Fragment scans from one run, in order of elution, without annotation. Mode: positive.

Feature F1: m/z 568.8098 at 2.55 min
abundant (above 30% of base peak): 230.1027
less abundant (5-30%): 468.2229	339.1862	231.1035	226.1085	213.0772	198.1153	129.0962	115.0813	86.0921

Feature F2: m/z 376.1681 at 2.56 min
abundant (above 30% of base peak): 229.1212
less abundant (5-30%): 376.1684	245.0927	230.1238	217.1017	120.0630
low abundance (below 5%): 246.0957	218.1046	132.0824	86.0832

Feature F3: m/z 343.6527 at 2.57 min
abundant (above 30% of base peak): 229.1201	214.0999	116.0533
less abundant (5-30%): 253.0541	197.0760	169.0823	156.0516	120.0630	110.0540	86.0846

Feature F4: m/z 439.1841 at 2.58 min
abundant (above 30% of base peak): 439.1841	326.1275	324.1490	229.0986	211.0925	183.1045	86.0752
less abundant (5-30%): 325.1523	212.0955	116.0418

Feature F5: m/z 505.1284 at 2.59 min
abundant (above 30% of base peak): 229.0761
less abundant (5-30%): 249.0744	230.0787	136.0287	86.0666
low abundance (below 5%): 277.0599

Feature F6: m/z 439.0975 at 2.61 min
abundant (above 30% of base peak): 439.0973	326.0631	324.0857	229.0539	211.0515	183.0683	116.0185	86.0580
less abundant (5-30%): 213.0660	212.0539

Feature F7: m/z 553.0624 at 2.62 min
abundant (above 30% of base peak): 360.0150	326.0472	229.0422
less abundant (5-30%): 327.0495	263.0103	228.0223	200.0410	155.0417	86.0541
low abundance (below 5%): 325.0274

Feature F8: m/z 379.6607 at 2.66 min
abundant (above 30% of base peak): 344.1401	268.1330	245.0987	227.0767	217.1067	171.0910	143.1006	120.0661	118.0712	102.0414

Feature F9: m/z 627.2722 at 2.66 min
abundant (above 30% of base peak): 627.2713	383.1807	229.1264	155.0621
less abundant (5-30%): 384.1846	286.1402	245.0981	217.1060	127.0706	120.0657

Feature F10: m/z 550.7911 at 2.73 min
abundant (above 30% of base peak): 230.1133	136.0750
less abundant (5-30%): 365.2176	337.2224	235.1433	231.1134	217.1326	213.0873	183.1482	155.0811

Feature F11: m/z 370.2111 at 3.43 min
abundant (above 30% of base peak): 301.1310	273.1361	229.1563	206.0560	178.0585
less abundant (5-30%): 274.1383	186.0959	183.1535	162.0688	160.0521

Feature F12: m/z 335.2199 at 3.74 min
abundant (above 30% of base peak): 335.2206
less abundant (5-30%): 319.1048	290.1646	271.1222	260.1480	244.0138	230.1624	177.0022	171.1068	120.0817

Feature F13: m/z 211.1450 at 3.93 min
abundant (above 30% of base peak): 211.1464
less abundant (5-30%): 176.0871	155.0785	154.0750	98.0582	86.0972
low abundance (below 5%): 194.1103	187.0992	183.1478	180.9551

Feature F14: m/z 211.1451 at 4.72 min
abundant (above 30% of base peak): 211.1460
less abundant (5-30%): 199.0749	195.0627	167.0374	156.0784	154.0759	127.0899	98.0593	86.0937	84.9546

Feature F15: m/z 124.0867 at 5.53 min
abundant (above 30% of base peak): 124.0837
less abundant (5-30%): 106.0724	84.9576	83.0628	81.0684	79.0515

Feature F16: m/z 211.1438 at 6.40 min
abundant (above 30% of base peak): 211.1461
less abundant (5-30%): 183.1512	154.0730	140.1454	114.0884	86.0977
low abundance (below 5%): 179.0400	168.0784	137.0641	97.9861

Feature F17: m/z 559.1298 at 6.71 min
abundant (above 30% of base peak): 559.1324
less abundant (5-30%): 372.0977	355.0662	347.2518	225.0466
low abundance (below 5%): 301.2134	300.0618	298.1441	291.1007	219.1075

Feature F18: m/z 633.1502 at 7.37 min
abundant (above 30% of base peak): 633.1531
less abundant (5-30%): 373.0964	372.1037	356.0857	285.0114	281.0512	224.0677	217.0914
low abundance (below 5%): 299.0843	288.0028

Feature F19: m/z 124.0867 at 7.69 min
abundant (above 30% of base peak): 124.0863
less abundant (5-30%): 83.0559

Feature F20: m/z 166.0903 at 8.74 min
abundant (above 30% of base peak): 124.0873	120.0809
less abundant (5-30%): 148.0836	135.0922	131.0495	126.0901	125.0699	103.0570	97.0749	80.9437

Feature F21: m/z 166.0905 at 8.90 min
abundant (above 30% of base peak): 124.0881	120.0821
less abundant (5-30%): 147.0866	137.0928	126.0738	109.0743	107.0546	84.0485	83.0596	81.0551

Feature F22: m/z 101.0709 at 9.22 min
abundant (above 30% of base peak): 101.0699
less abundant (5-30%): 79.9973

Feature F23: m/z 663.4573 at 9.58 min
abundant (above 30% of base peak): 663.4626	607.3936	551.3367	495.2656	439.2052	383.1424	327.0800
less abundant (5-30%): 661.4646	608.3740	243.1723

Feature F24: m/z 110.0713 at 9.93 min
abundant (above 30% of base peak): 110.0693
less abundant (5-30%): 88.0043	87.0025

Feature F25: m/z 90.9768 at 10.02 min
abundant (above 30% of base peak): 89.0011	88.0044
less abundant (5-30%): 83.9971	78.9991

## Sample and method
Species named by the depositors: Homo sapiens
MS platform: maXis
Study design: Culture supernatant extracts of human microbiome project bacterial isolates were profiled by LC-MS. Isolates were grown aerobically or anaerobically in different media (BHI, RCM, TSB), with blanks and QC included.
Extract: SPE, 100% methanol elution
Medium: tryptic soy broth
Strain: Bacteroides caccae CL03T12C61
Method: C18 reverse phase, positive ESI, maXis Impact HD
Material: culture supernatant
Setting: anaerobic
Dataset: HMP cultures full set
Accession: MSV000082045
